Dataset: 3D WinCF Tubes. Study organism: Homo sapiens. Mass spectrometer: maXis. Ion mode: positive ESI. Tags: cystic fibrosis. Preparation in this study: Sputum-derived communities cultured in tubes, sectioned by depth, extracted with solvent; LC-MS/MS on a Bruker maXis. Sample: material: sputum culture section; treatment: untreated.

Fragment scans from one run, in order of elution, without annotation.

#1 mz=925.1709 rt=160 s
- 923.020	33
- 922.136	19
- 922.009	100
- 807.654	11
- 803.326	8
- 798.544	9
- 756.094	9
- 693.052	8
- 636.119	13
- 628.133	11
- 585.343	10
- 585.102	9
- 577.310	9
- 493.058	9
- 492.081	18
- 468.036	8
- 467.163	10
- 447.128	9
- 434.950	10
- 380.138	11
- 332.077	11
- 316.180	8
- 307.095	9
- 288.031	8
- 265.025	11
- 249.929	10
- 249.058	10
- 217.087	13
- 216.087	14
- 205.100	10
- 192.076	11
- 166.054	13
- 161.054	11
- 136.070	21
- 136.055	14
- 112.048	11

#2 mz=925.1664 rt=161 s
- 923.164	10
- 923.005	27
- 922.178	6
- 922.007	100
- 860.017	8
- 807.909	9
- 804.274	6
- 764.075	7
- 762.207	9
- 754.199	6
- 705.042	7
- 699.253	7
- 695.924	10
- 688.059	8
- 647.310	6
- 639.383	7
- 546.166	9
- 534.162	6
- 517.158	8
- 505.149	9
- 492.063	6
- 459.108	6
- 444.049	7
- 430.114	6
- 428.203	9
- 420.072	7
- 299.245	7
- 249.057	8
- 232.083	8
- 217.087	11
- 216.084	11
- 186.075	9
- 161.061	10
- 152.051	10
- 136.060	13
- 134.026	6

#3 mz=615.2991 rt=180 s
- 615.303	38
- 607.289	10
- 606.315	10
- 580.249	13
- 575.298	8
- 571.260	9
- 557.767	18
- 552.264	10
- 529.166	8
- 515.755	8
- 507.753	13
- 499.758	8
- 494.241	10
- 473.226	12
- 444.222	10
- 441.215	23
- 440.211	74
- 411.182	14
- 410.179	42
- 384.193	22
- 383.192	98
- 382.181	15
- 381.694	13
- 325.151	9
- 287.142	18
- 286.138	100
- 268.127	21
- 242.147	9
- 222.134	9
- 173.094	17
- 171.074	12
- 165.095	8
- 155.078	16
- 129.061	13
- 117.070	8
- 116.066	31

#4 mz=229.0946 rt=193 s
- 229.094	10
- 199.117	7
- 184.114	9
- 184.094	19
- 183.088	100
- 183.061	12
- 183.010	9
- 182.951	10
- 182.081	39
- 180.002	7
- 170.064	10
- 169.068	11
- 168.072	8
- 167.057	12
- 155.076	7
- 146.061	9
- 143.071	7
- 142.063	8
- 141.064	7
- 129.062	5
- 118.919	12
- 117.056	6
- 116.055	5
- 115.079	7
- 115.051	34
- 112.008	9
- 93.061	7
- 89.035	9
- 73.090	10
- 70.887	11

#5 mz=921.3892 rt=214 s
- 921.390	100
- 917.560	36
- 887.356	31
- 877.906	29
- 857.098	38
- 851.329	52
- 840.402	27
- 831.178	30
- 828.463	28
- 824.143	40
- 812.389	36
- 779.504	34
- 773.615	33
- 767.165	35
- 748.988	46
- 743.287	30
- 737.547	34
- 720.255	27
- 716.350	34
- 712.233	37
- 684.200	34
- 650.068	39
- 638.543	33
- 636.776	31
- 626.992	36
- 613.304	31
- 604.045	32
- 518.166	32
- 502.307	30
- 469.258	28
- 366.138	37
- 329.102	27
- 204.084	37
- 187.099	34
- 173.095	42
- 113.049	45

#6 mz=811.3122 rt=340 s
- 770.959	11
- 753.081	11
- 697.000	10
- 682.678	10
- 681.038	9
- 675.664	10
- 666.913	9
- 602.884	10
- 587.857	9
- 560.964	10
- 552.049	13
- 533.070	9
- 523.179	12
- 516.842	9
- 500.318	13
- 453.973	14
- 450.224	12
- 430.147	9
- 428.249	9
- 427.200	13
- 427.129	34
- 426.239	13
- 426.143	36
- 425.133	100
- 425.070	11
- 401.165	13
- 356.860	10
- 337.786	10
- 306.754	13
- 282.078	13
- 241.078	10
- 208.005	10
- 184.071	40
- 176.056	9
- 134.999	16
- 127.083	13

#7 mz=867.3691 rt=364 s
- 752.006	3
- 731.192	3
- 660.930	3
- 655.091	4
- 624.884	3
- 623.196	3
- 604.533	2
- 598.742	3
- 597.060	3
- 588.980	3
- 515.045	3
- 494.037	3
- 464.264	3
- 460.050	3
- 456.942	3
- 456.167	5
- 455.270	3
- 455.172	13
- 454.248	4
- 454.167	37
- 454.087	2
- 453.278	3
- 453.166	100
- 448.845	3
- 440.191	3
- 437.202	5
- 425.136	3
- 415.224	3
- 334.869	3
- 333.993	3
- 296.939	3
- 266.244	3
- 226.942	3
- 212.073	2
- 178.084	2
- 134.021	3

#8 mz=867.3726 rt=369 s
- 835.490	1
- 789.031	1
- 609.070	1
- 564.884	1
- 551.149	1
- 496.112	1
- 494.263	1
- 471.160	1
- 457.166	1
- 456.166	4
- 455.275	2
- 455.167	14
- 454.286	1
- 454.230	1
- 454.169	35
- 453.898	1
- 453.166	100
- 450.401	1
- 440.671	2
- 438.201	1
- 437.197	3
- 436.512	1
- 417.120	1
- 410.501	1
- 403.406	1
- 387.386	1
- 370.741	1
- 355.948	1
- 346.175	1
- 331.404	1
- 330.276	1
- 323.147	1
- 321.392	1
- 308.205	1
- 296.758	1
- 141.987	1

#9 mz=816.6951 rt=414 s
- 816.696	11
- 814.664	10
- 800.659	6
- 795.088	7
- 792.579	6
- 777.990	6
- 774.971	7
- 771.941	6
- 769.987	6
- 763.431	6
- 706.483	7
- 703.749	6
- 688.043	7
- 675.645	8
- 673.618	8
- 654.364	8
- 633.588	8
- 626.142	6
- 614.502	6
- 567.863	7
- 560.366	6
- 553.511	7
- 539.367	7
- 530.914	7
- 503.283	7
- 492.875	5
- 488.986	7
- 487.400	5
- 484.298	5
- 411.144	5
- 411.056	7
- 319.299	8
- 296.346	6
- 186.067	8
- 185.074	18
- 184.070	100

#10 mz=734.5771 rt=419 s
- 696.423	9
- 673.155	11
- 650.916	11
- 649.274	7
- 637.902	8
- 621.391	12
- 599.185	12
- 598.990	8
- 594.808	8
- 591.523	10
- 579.903	11
- 557.166	10
- 553.498	12
- 539.940	12
- 496.329	8
- 473.138	9
- 471.138	10
- 437.958	14
- 397.990	10
- 384.968	10
- 383.164	11
- 364.968	8
- 321.317	11
- 313.275	13
- 289.187	9
- 256.962	9
- 220.930	11
- 186.072	11
- 185.073	11
- 184.070	100
- 163.020	15
- 141.066	10
- 138.053	13
- 135.001	12
- 126.003	11
- 95.046	13

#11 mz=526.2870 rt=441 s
- 526.285	20
- 524.171	10
- 484.250	11
- 466.232	25
- 465.230	47
- 378.269	8
- 368.978	8
- 358.021	8
- 354.314	10
- 342.302	20
- 341.304	28
- 330.261	9
- 259.114	10
- 258.206	7
- 251.119	9
- 249.254	7
- 247.115	7
- 245.113	7
- 244.097	8
- 227.202	8
- 211.133	12
- 210.115	8
- 184.071	100
- 177.014	7
- 167.975	33
- 155.007	11
- 142.950	7
- 133.100	7
- 124.996	10
- 124.935	17
- 113.073	10
- 110.112	8
- 105.105	10
- 98.983	9
- 87.095	9
- 54.918	9

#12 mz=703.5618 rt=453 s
- 687.387	8
- 653.388	7
- 639.364	7
- 615.242	7
- 606.560	14
- 586.417	8
- 563.536	11
- 562.571	8
- 561.523	9
- 546.343	7
- 545.390	7
- 545.260	10
- 472.261	7
- 467.289	11
- 465.168	8
- 445.168	7
- 403.937	10
- 388.757	7
- 365.264	8
- 340.293	8
- 337.267	10
- 306.278	10
- 279.259	8
- 261.137	8
- 193.076	7
- 185.073	13
- 184.072	100
- 179.113	10
- 150.135	11
- 150.050	9
- 135.168	8
- 121.097	12
- 109.098	12
- 103.037	8
- 89.057	8
- 83.045	8

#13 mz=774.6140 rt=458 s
- 772.586	10
- 760.574	9
- 734.512	11
- 728.019	11
- 699.469	10
- 698.465	9
- 683.099	9
- 662.618	9
- 649.385	9
- 647.457	10
- 635.599	11
- 603.541	11
- 548.873	9
- 546.054	9
- 510.355	9
- 441.238	9
- 426.297	11
- 369.329	10
- 337.267	9
- 315.129	9
- 283.194	11
- 272.919	9
- 217.190	9
- 211.032	9
- 195.001	11
- 187.080	10
- 185.074	9
- 184.070	100
- 176.991	11
- 155.106	12
- 153.190	9
- 140.065	10
- 132.951	13
- 125.129	12
- 97.095	9
- 86.092	12

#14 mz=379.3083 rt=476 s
- 379.306	100
- 348.334	7
- 312.740	12
- 295.201	9
- 284.021	7
- 274.876	10
- 265.275	8
- 264.259	5
- 225.131	11
- 223.116	14
- 212.960	6
- 210.109	9
- 198.870	16
- 196.096	12
- 195.946	10
- 195.084	10
- 184.070	15
- 182.083	22
- 182.011	8
- 178.119	9
- 171.051	12
- 155.009	14
- 153.198	14
- 148.081	10
- 120.054	11
- 97.058	10
- 86.094	19
- 82.062	10

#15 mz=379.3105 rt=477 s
- 379.308	100
- 345.964	5
- 343.222	4
- 336.187	8
- 318.181	4
- 284.172	11
- 282.281	5
- 278.135	8
- 270.906	7
- 264.265	10
- 254.140	4
- 249.166	7
- 218.044	8
- 209.097	13
- 203.163	7
- 196.090	9
- 195.095	7
- 184.071	10
- 182.105	8
- 182.080	27
- 174.892	8
- 169.076	7
- 148.081	6
- 142.074	6
- 108.999	11
- 85.974	4

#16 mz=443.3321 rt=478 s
- 443.332	100
- 401.241	10
- 400.321	6
- 381.259	12
- 356.300	9
- 339.208	8
- 329.258	6
- 320.188	9
- 313.208	8
- 300.061	8
- 286.936	10
- 264.269	6
- 261.137	7
- 202.164	8
- 191.035	13
- 184.095	11
- 184.067	15
- 180.114	13
- 159.840	7
- 139.029	15
- 136.040	12
- 131.039	9
- 129.155	13

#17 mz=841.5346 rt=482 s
- 839.535	10
- 808.069	10
- 783.558	13
- 782.565	29
- 781.603	13
- 780.565	18
- 723.497	16
- 716.997	10
- 661.620	12
- 661.571	9
- 657.596	9
- 657.527	12
- 656.595	12
- 656.549	11
- 655.571	13
- 654.630	12
- 643.438	11
- 579.526	10
- 577.512	13
- 574.583	11
- 559.497	10
- 520.220	9
- 506.367	9
- 397.354	11
- 370.248	10
- 347.008	9
- 312.312	11
- 269.997	11
- 266.037	9
- 263.966	13
- 243.154	9
- 204.090	21
- 184.071	100
- 168.080	12
- 146.981	12
- 86.098	13

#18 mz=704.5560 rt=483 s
- 702.400	9
- 690.607	11
- 667.226	11
- 605.545	19
- 604.557	9
- 579.453	13
- 564.607	12
- 563.535	14
- 561.521	9
- 560.550	11
- 560.065	13
- 555.314	12
- 492.430	13
- 488.037	9
- 450.988	11
- 450.287	11
- 443.957	10
- 425.095	11
- 392.217	11
- 364.264	9
- 351.249	10
- 340.311	10
- 339.286	19
- 339.095	11
- 325.159	11
- 282.280	12
- 280.265	9
- 249.129	10
- 184.069	100
- 155.012	18
- 138.046	10
- 135.075	15
- 111.122	16
- 109.103	13
- 108.864	13
- 98.981	13

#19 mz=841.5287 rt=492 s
- 839.662	13
- 801.543	9
- 798.383	8
- 784.564	8
- 783.588	9
- 783.562	8
- 782.566	16
- 780.565	8
- 763.224	9
- 723.532	12
- 661.604	11
- 579.538	9
- 578.551	8
- 578.513	19
- 572.406	10
- 531.309	9
- 505.355	9
- 469.323	8
- 407.666	9
- 398.189	8
- 366.140	9
- 335.237	11
- 282.272	10
- 274.086	12
- 254.828	8
- 216.921	9
- 186.091	10
- 184.072	100
- 162.050	10
- 149.989	12
- 146.981	8
- 138.060	8
- 128.999	8
- 95.082	8
- 86.092	8
- 48.007	10

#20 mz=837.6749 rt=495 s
- 834.499	9
- 783.565	9
- 782.565	13
- 780.552	19
- 779.605	19
- 778.616	21
- 777.602	10
- 710.605	10
- 653.524	9
- 651.515	9
- 599.487	9
- 597.494	14
- 580.534	14
- 579.520	16
- 578.519	13
- 577.523	19
- 562.433	9
- 508.658	10
- 504.340	13
- 500.384	12
- 486.119	10
- 366.138	9
- 340.795	9
- 310.312	9
- 284.074	12
- 264.266	11
- 239.288	9
- 213.105	10
- 204.083	15
- 186.072	9
- 185.073	17
- 184.070	100
- 148.163	10
- 146.975	8
- 98.053	8
- 70.907	9

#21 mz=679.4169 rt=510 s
- 679.414	100
- 672.350	9
- 664.349	9
- 661.436	8
- 650.703	8
- 631.636	8
- 607.383	9
- 574.601	8
- 568.323	8
- 537.550	18
- 537.517	10
- 515.185	8
- 515.149	11
- 496.284	11
- 472.230	10
- 453.533	8
- 435.188	10
- 353.268	10
- 350.352	9
- 326.185	8
- 325.192	8
- 324.188	9
- 313.254	9
- 265.249	10
- 264.256	9
- 260.139	9
- 239.236	11
- 219.172	8
- 215.016	9
- 204.082	10
- 184.072	70
- 162.039	13
- 159.080	15
- 138.126	10
- 109.098	9
- 86.092	11

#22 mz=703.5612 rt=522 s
- 701.532	16
- 700.479	10
- 682.035	9
- 661.294	10
- 606.562	9
- 605.544	13
- 601.348	13
- 565.538	10
- 563.533	27
- 512.005	9
- 479.290	8
- 414.332	8
- 372.293	9
- 364.260	9
- 342.302	9
- 341.306	8
- 339.287	37
- 313.223	9
- 297.275	9
- 282.275	9
- 281.271	9
- 265.253	11
- 185.098	10
- 185.069	9
- 184.073	100
- 183.174	9
- 177.158	11
- 149.128	8
- 146.988	11
- 140.065	10
- 135.119	11
- 133.061	13
- 125.130	10
- 123.114	9
- 81.067	9
- 78.934	11

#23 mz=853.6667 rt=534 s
- 853.664	22
- 851.676	9
- 797.513	8
- 796.526	8
- 795.595	10
- 792.621	10
- 792.576	13
- 791.560	10
- 791.478	9
- 785.572	8
- 784.570	12
- 783.565	13
- 782.564	13
- 724.502	8
- 717.330	10
- 669.589	18
- 664.623	8
- 648.322	9
- 579.536	16
- 578.524	9
- 577.520	11
- 287.246	8
- 275.971	8
- 268.000	8
- 265.264	11
- 256.955	10
- 214.105	11
- 204.081	20
- 185.074	11
- 184.096	11
- 184.070	100
- 139.055	10
- 138.051	8
- 129.024	9
- 124.994	8
- 120.971	12

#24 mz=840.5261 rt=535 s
- 838.691	6
- 837.719	5
- 810.601	6
- 783.572	7
- 782.733	8
- 782.572	19
- 781.592	9
- 780.584	8
- 778.613	9
- 775.568	7
- 723.489	10
- 682.818	5
- 658.428	5
- 657.628	6
- 655.631	6
- 605.552	5
- 591.594	6
- 581.570	5
- 580.538	9
- 579.523	7
- 578.515	14
- 577.517	9
- 501.328	6
- 376.280	5
- 275.971	6
- 267.276	5
- 264.264	6
- 262.040	6
- 204.081	6
- 184.070	100
- 147.115	5
- 146.977	9
- 135.142	6
- 133.098	6
- 114.018	6
- 86.092	5

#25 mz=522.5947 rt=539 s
- 522.595	100
- 520.572	5
- 520.532	4
- 519.960	6
- 485.309	6
- 478.402	7
- 474.323	6
- 407.168	6
- 394.153	5
- 381.318	4
- 380.228	3
- 372.307	6
- 340.803	3
- 316.103	4
- 299.295	8
- 289.079	5
- 286.324	4
- 270.322	5
- 269.103	5
- 268.298	5
- 264.266	5
- 242.735	7
- 227.172	6
- 223.074	7
- 184.071	5
- 141.073	6
- 140.081	7
- 140.065	6
- 136.091	5
- 113.130	7
- 112.107	7
- 86.097	9

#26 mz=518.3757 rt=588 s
- 516.477	27
- 515.376	34
- 502.487	18
- 494.520	21
- 490.201	34
- 483.407	16
- 474.329	26
- 473.309	51
- 472.128	12
- 419.019	13
- 417.251	32
- 376.335	29
- 362.194	23
- 361.185	100
- 338.342	16
- 328.988	24
- 305.135	35
- 305.110	27
- 281.334	18
- 280.265	37
- 270.315	42
- 268.741	28
- 264.231	27
- 259.162	27
- 241.749	30
- 236.988	23
- 229.110	26
- 195.173	24
- 191.902	28
- 184.063	31
- 176.064	14
- 162.055	23
- 160.115	31
- 155.009	17
- 148.055	33
- 86.094	46

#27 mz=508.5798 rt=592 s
- 508.582	100
- 506.370	4
- 505.337	6
- 502.352	5
- 493.555	9
- 492.558	6
- 470.724	4
- 470.107	5
- 466.889	7
- 465.558	10
- 464.529	5
- 431.154	5
- 387.151	7
- 377.199	5
- 370.082	8
- 362.201	6
- 340.348	7
- 338.396	8
- 325.897	6
- 307.301	5
- 284.292	6
- 272.328	6
- 270.312	15
- 259.296	6
- 257.299	14
- 257.268	6
- 256.264	5
- 254.279	7
- 242.283	7
- 213.094	4
- 176.064	5
- 155.011	8
- 149.019	8
- 142.945	8
- 122.093	9
- 114.124	9

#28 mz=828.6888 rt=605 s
- 826.646	3
- 826.604	4
- 825.549	3
- 811.689	3
- 810.678	11
- 773.503	6
- 767.568	4
- 766.702	3
- 766.585	3
- 719.782	4
- 685.663	4
- 649.616	4
- 649.492	3
- 648.702	4
- 648.629	8
- 631.624	5
- 630.616	7
- 476.139	3
- 448.235	3
- 405.873	3
- 365.234	3
- 340.223	3
- 293.295	3
- 292.288	3
- 282.281	4
- 278.945	3
- 275.186	4
- 267.283	3
- 264.266	19
- 195.095	3
- 194.993	4
- 186.075	3
- 185.075	6
- 184.071	100
- 146.980	5
- 86.092	3

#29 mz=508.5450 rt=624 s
- 508.550	100
- 506.589	10
- 493.559	4
- 482.035	4
- 462.005	5
- 426.194	5
- 424.456	4
- 397.368	5
- 346.334	5
- 305.808	6
- 286.302	7
- 285.287	4
- 284.294	10
- 282.303	7
- 282.275	4
- 271.285	5
- 270.010	5
- 257.261	6
- 256.261	4
- 255.256	4
- 255.168	7
- 254.292	6
- 252.018	6
- 240.270	6
- 230.979	5
- 227.214	6
- 205.108	5
- 177.112	6
- 173.077	5
- 142.119	5
- 132.985	4
- 124.856	5
- 123.116	7
- 114.088	4
- 88.071	5
- 86.092	6

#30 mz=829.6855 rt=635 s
- 826.702	11
- 825.636	11
- 810.680	15
- 809.617	12
- 767.651	10
- 767.590	14
- 718.482	11
- 664.247	11
- 653.800	16
- 648.629	17
- 644.870	12
- 632.066	12
- 631.620	17
- 630.625	18
- 618.619	23
- 609.364	12
- 585.527	13
- 567.069	11
- 507.248	11
- 430.853	10
- 429.105	12
- 385.393	11
- 366.162	14
- 313.279	15
- 293.207	13
- 276.193	11
- 264.269	28
- 261.922	10
- 252.264	10
- 202.133	11
- 187.091	13
- 186.162	17
- 185.114	10
- 184.072	100
- 147.014	12
- 52.938	10
